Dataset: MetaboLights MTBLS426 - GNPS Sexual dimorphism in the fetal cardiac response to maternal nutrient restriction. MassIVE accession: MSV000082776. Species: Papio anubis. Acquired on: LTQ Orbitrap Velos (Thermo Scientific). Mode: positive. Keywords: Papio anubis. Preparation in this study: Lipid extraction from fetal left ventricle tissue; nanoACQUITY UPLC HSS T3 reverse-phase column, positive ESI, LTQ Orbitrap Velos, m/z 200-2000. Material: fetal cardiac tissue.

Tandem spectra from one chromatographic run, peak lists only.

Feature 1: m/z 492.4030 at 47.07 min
125.000 459
149.022 605
180.150 269
184.073 567
246.979 248
252.232 309
264.270 740
270.242 581
341.013 266
348.685 293
419.484 290
470.555 267
474.466 999
481.323 261

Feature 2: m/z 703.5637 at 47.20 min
183.984 999
184.970 270
185.993 107
685.655 160

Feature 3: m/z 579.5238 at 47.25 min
121.111 87
123.050 50
124.129 44
125.013 33
135.025 146
136.098 48
137.031 91
138.073 47
139.147 39
149.088 74
150.190 39
151.019 116
152.119 58
153.042 33
163.142 55
165.076 72
166.135 49
191.194 36
222.243 59
239.207 584
240.207 416
241.275 43
247.212 269
248.290 159
249.300 52
265.263 896
266.249 999
267.248 170
321.345 203
322.401 367
323.351 88
503.584 58
504.669 218
519.403 35
560.999 37
561.656 130

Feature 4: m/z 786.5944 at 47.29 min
183.992 311
601.632 999
645.591 242
768.808 38

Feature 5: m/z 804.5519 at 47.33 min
183.994 999
361.266 47
444.374 105
619.699 71
621.625 49
663.691 75
745.626 277
761.643 41
785.951 38
786.714 533

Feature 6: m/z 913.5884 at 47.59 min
294.145 83
311.365 44
367.332 36
368.386 90
369.433 38
549.526 37
565.332 33
573.904 31
578.749 125
581.441 31
584.608 30
616.435 39
651.732 129
652.682 162
653.643 999
654.443 38
671.631 57
714.752 33
724.737 31
769.735 77
791.250 43
796.801 53
813.589 78
832.653 35
851.571 54
854.708 71
881.638 76
884.178 35
895.794 158
904.797 41

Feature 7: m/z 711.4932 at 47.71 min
184.122 152
221.152 56
253.200 70
283.311 137
294.336 65
341.717 84
397.341 68
399.768 128
423.921 61
485.426 60
508.543 58
535.594 92
548.700 98
553.665 67
570.580 428
579.095 91
594.833 94
606.958 140
610.690 110
613.489 61
619.454 155
623.284 73
635.625 104
640.789 86
650.011 74
651.588 146
652.696 999
653.674 468
665.143 160
667.521 102
668.807 58
674.318 131
679.856 73
692.888 210
693.804 371
695.571 58

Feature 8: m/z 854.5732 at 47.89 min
184.071 674
206.081 78
222.026 445
255.308 109
396.372 82
491.387 73
494.466 264
543.953 84
544.592 101
557.330 92
562.678 74
564.605 104
568.430 124
600.616 115
633.678 76
637.458 141
655.735 296
669.742 279
671.779 82
686.494 83
714.637 199
740.627 80
753.657 845
756.762 155
767.590 999
768.531 97
773.551 163
794.782 124
795.672 502
796.805 197
809.284 75
810.886 106
820.859 133
822.718 469
836.810 742
837.851 139

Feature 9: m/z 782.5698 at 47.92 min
184.017 999
185.084 36
583.655 39
599.707 55
641.647 714
722.737 51
723.641 278
764.783 232

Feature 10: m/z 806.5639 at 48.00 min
183.978 999
185.054 124
665.642 75
746.703 36
747.683 122
788.775 244

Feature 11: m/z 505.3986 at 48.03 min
125.102 61
229.146 75
235.096 30
239.083 62
241.192 31
243.118 44
243.939 59
264.258 97
265.084 49
283.203 72
291.318 38
296.294 101
337.412 33
338.354 115
343.179 55
343.783 57
391.427 34
392.674 62
401.425 38
411.465 36
417.449 48
429.418 192
443.357 53
445.358 208
447.675 31
459.708 142
461.481 59
462.297 43
463.672 32
477.680 154
487.595 999
488.525 240
489.551 53
496.569 47

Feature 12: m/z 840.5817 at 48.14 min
184.035 139
258.027 410
309.291 35
361.337 31
400.393 48
480.446 149
544.593 309
546.539 59
552.500 63
560.530 31
568.362 51
569.587 70
570.480 999
583.620 257
584.389 30
655.763 467
700.695 35
739.778 125
742.785 41
766.630 32
780.877 56
781.942 86
782.719 58
790.791 44
794.824 31
804.747 63
808.739 304
822.777 398

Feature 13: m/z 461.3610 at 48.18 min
83.076 82
85.058 387
99.039 445
113.109 63
141.059 812
148.983 100
155.084 567
167.064 38
289.124 999
303.136 717
307.212 442
321.314 327
429.527 61

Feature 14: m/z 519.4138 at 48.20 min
109.067 38
184.056 37
248.251 33
281.110 43
307.335 35
325.262 37
336.179 30
445.373 35
459.502 114
460.437 92
474.510 34
483.538 119
500.860 136
501.517 999
502.440 92
510.880 59

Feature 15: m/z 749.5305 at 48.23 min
184.008 313
185.010 46
313.252 42
339.269 57
364.379 73
385.414 38
388.326 126
389.433 58
390.301 109
391.346 77
441.044 30
467.415 48
482.556 52
493.212 89
511.394 60
563.539 41
564.878 35
577.598 999
578.444 51
608.673 37
651.500 117
690.628 58
691.534 61
702.632 30
731.655 289
732.787 51

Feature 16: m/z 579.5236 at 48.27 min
121.081 45
124.109 38
135.089 102
136.093 56
137.105 95
138.082 37
149.124 91
150.116 43
151.127 93
152.116 38
163.129 68
164.139 50
165.168 96
166.180 46
177.216 38
191.176 35
205.222 30
221.234 50
222.239 51
237.261 32
239.269 529
240.263 428
247.270 218
248.275 204
265.270 999
266.287 992
267.265 84
303.336 32
304.335 39
321.342 294
322.365 388
323.362 55
503.722 37
504.664 282
522.593 47

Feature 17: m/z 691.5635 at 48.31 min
125.000 66
184.073 999
185.077 294
186.077 121

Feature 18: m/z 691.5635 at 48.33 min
184.030 999
185.021 280
186.020 112
673.684 130

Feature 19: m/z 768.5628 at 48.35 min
184.033 782
185.129 56
262.142 44
361.358 457
408.439 124
500.429 44
528.604 36
627.746 999
750.248 35
750.849 168
751.709 37

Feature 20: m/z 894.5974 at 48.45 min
184.030 999
577.709 50
584.502 66
606.736 140
876.893 119

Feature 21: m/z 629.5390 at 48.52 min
203.121 35
269.209 51
270.222 56
341.353 743
342.319 999
343.299 325

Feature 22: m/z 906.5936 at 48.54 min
283.252 414
285.048 77
298.276 75
302.130 216
307.344 213
312.379 77
323.295 78
357.719 77
492.393 69
503.134 75
508.440 75
577.776 198
579.201 74
596.626 77
605.713 631
606.911 86
607.874 176
611.720 76
625.893 105
627.691 110
628.774 93
652.724 107
668.739 107
710.709 85
740.565 126
794.810 100
846.760 236
848.630 999
871.913 249
874.571 126
875.629 118
878.310 85
887.956 197
888.721 346
889.826 212
896.561 70

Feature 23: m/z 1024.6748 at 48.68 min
264.330 35
502.558 38
520.563 353
538.689 82
682.802 72
700.803 54
844.796 184
862.684 150
1006.770 999

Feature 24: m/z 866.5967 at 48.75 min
185.129 75
257.993 999
307.380 71
344.292 58
493.535 71
505.264 76
542.460 128
568.551 101
569.526 172
570.579 117
571.341 56
577.714 139
600.511 97
606.782 84
609.689 858
629.906 78
651.680 53
652.767 83
653.770 137
681.566 72
683.601 67
725.846 69
735.690 77
765.696 270
768.861 64
772.719 57
806.647 55
807.785 79
808.650 200
820.738 65
825.443 58
834.836 187
847.984 99
848.772 481
849.850 90
858.737 86

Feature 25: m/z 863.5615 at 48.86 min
250.755 50
297.369 59
298.250 32
299.172 46
311.389 41
335.143 39
520.548 66
521.898 87
522.682 33
577.782 66
579.341 176
583.525 155
584.762 72
603.664 999
650.450 31
651.747 35
652.679 166
656.692 37
677.794 73
678.678 670
684.781 34
732.910 46
751.663 74
787.808 63
788.921 33
804.659 125
805.715 110
813.812 35
820.684 34
827.914 32
828.680 35
845.797 248

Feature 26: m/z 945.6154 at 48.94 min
318.992 599
363.223 102
483.568 33
518.533 31
577.903 43
605.566 37
627.598 999
628.579 36
629.762 45
641.257 86
657.638 65
703.748 45
760.557 65
858.591 35
868.944 36
885.952 43
886.615 32
887.828 70
927.668 155

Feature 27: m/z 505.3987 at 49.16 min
121.016 37
165.058 101
202.960 66
241.215 80
267.148 73
281.087 40
283.213 31
307.383 54
323.206 45
349.804 34
374.380 44
376.376 32
378.176 37
402.687 43
403.484 39
413.264 77
418.304 33
434.493 69
444.356 52
445.530 459
446.420 94
447.525 175
449.491 36
455.722 47
461.443 124
463.480 95
464.708 51
469.553 62
486.575 40
487.474 999
488.429 247
489.270 55

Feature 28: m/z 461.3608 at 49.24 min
85.043 313
99.055 385
113.136 117
141.084 668
148.982 118
155.109 617
289.162 999
303.163 938
307.227 247
321.254 220
429.479 70

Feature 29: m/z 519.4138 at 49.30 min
123.111 146
137.133 119
147.079 104
151.193 128
195.098 183
217.190 104
263.264 320
265.260 106
267.267 211
273.888 437
281.195 223
309.350 175
328.305 304
330.316 386
341.339 150
361.345 318
379.328 481
408.002 350
425.695 107
427.937 213
430.401 107
432.424 172
445.480 468
449.962 150
459.409 556
461.423 204
466.487 419
468.553 134
470.543 339
477.485 522
483.703 190
484.520 112
500.582 127
502.588 999
503.385 380
511.011 788

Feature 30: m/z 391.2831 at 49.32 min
71.052 140
113.060 262
148.963 975
166.977 249
261.097 92
279.108 999
373.372 38

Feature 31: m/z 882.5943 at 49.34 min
184.101 121
262.075 89
365.389 42
508.469 31
535.357 32
544.501 35
578.694 33
592.608 619
597.517 43
598.338 31
600.593 52
616.398 67
622.856 31
625.754 30
627.779 44
629.808 82
638.625 448
641.420 38
649.812 33
652.625 261
683.680 38
697.830 64
710.759 76
711.668 35
731.060 33
777.146 40
785.026 37
795.685 129
796.652 40
809.216 35
823.791 137
824.854 999
850.805 33
864.878 184
865.850 55

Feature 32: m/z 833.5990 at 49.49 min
184.014 999
185.062 191
186.055 152
262.154 40
263.194 36
355.270 62
396.196 36
461.357 43
473.440 67
496.346 40
504.320 39
549.255 246
550.270 50
564.397 80
577.636 47
603.675 60
604.624 89
626.903 37
643.600 48
648.766 52
650.794 63
651.645 44
709.795 139
735.402 38
747.727 38
752.918 63
758.875 73
767.851 47
773.748 219
774.643 302
787.670 40
790.819 43
804.999 58
815.772 338
816.712 37
833.596 424

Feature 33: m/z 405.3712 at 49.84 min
121.048 50
123.041 36
125.083 48
137.036 111
139.042 478
149.075 61
151.015 329
153.061 38
165.143 64
167.096 139
177.110 44
179.122 107
181.068 340
191.049 58
193.183 67
195.116 531
207.151 46
209.119 421
223.167 328
237.171 289
251.175 378
261.298 41
263.258 49
265.216 503
275.230 36
279.234 469
293.284 366
319.374 30
321.349 408
335.325 391
347.263 44
349.380 456
363.403 43
369.393 50
387.398 999
388.404 47

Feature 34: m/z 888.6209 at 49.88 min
269.281 75
309.154 59
342.410 37
349.818 37
472.022 44
537.520 52
549.481 37
585.595 38
605.138 63
609.802 42
613.588 37
627.654 83
628.870 141
629.753 456
667.107 36
689.544 36
703.828 68
704.709 955
752.527 40
754.935 64
756.792 75
757.779 174
758.713 999
772.634 89
788.778 37
802.605 99
808.068 35
826.856 36
830.589 423
831.767 948
836.723 37
853.747 103
854.764 36
857.737 47
871.797 171
879.162 48

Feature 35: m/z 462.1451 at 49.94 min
147.065 49
149.044 299
150.044 119
151.097 67
167.056 46
223.064 34
225.042 66
325.984 49
341.017 353
341.971 32
342.018 999
359.028 342
360.029 940
430.089 323

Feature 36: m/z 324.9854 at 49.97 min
93.019 115
119.090 90
129.075 127
139.081 243
151.122 99
215.126 62
219.260 61
221.092 91
235.287 48
264.172 158
265.325 198
271.157 87
289.329 89
307.307 999

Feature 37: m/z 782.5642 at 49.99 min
184.054 999
185.029 118
344.271 52
415.341 179
439.426 31
641.656 180
723.678 46

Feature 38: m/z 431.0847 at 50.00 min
341.061 186
342.075 202
343.050 999
359.071 55
360.126 46
361.041 262

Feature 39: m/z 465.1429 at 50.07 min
106.851 47
149.045 228
150.044 82
151.040 165
165.902 51
167.056 59
174.891 57
181.865 53
186.781 52
205.994 55
226.044 69
255.276 46
280.955 52
302.937 61
335.263 62
341.021 68
342.017 187
343.015 393
344.015 930
360.027 220
361.026 448
362.026 999
381.408 51
432.085 295

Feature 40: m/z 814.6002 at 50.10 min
184.002 40
627.644 116
628.731 215
629.644 999
716.594 43
756.660 57
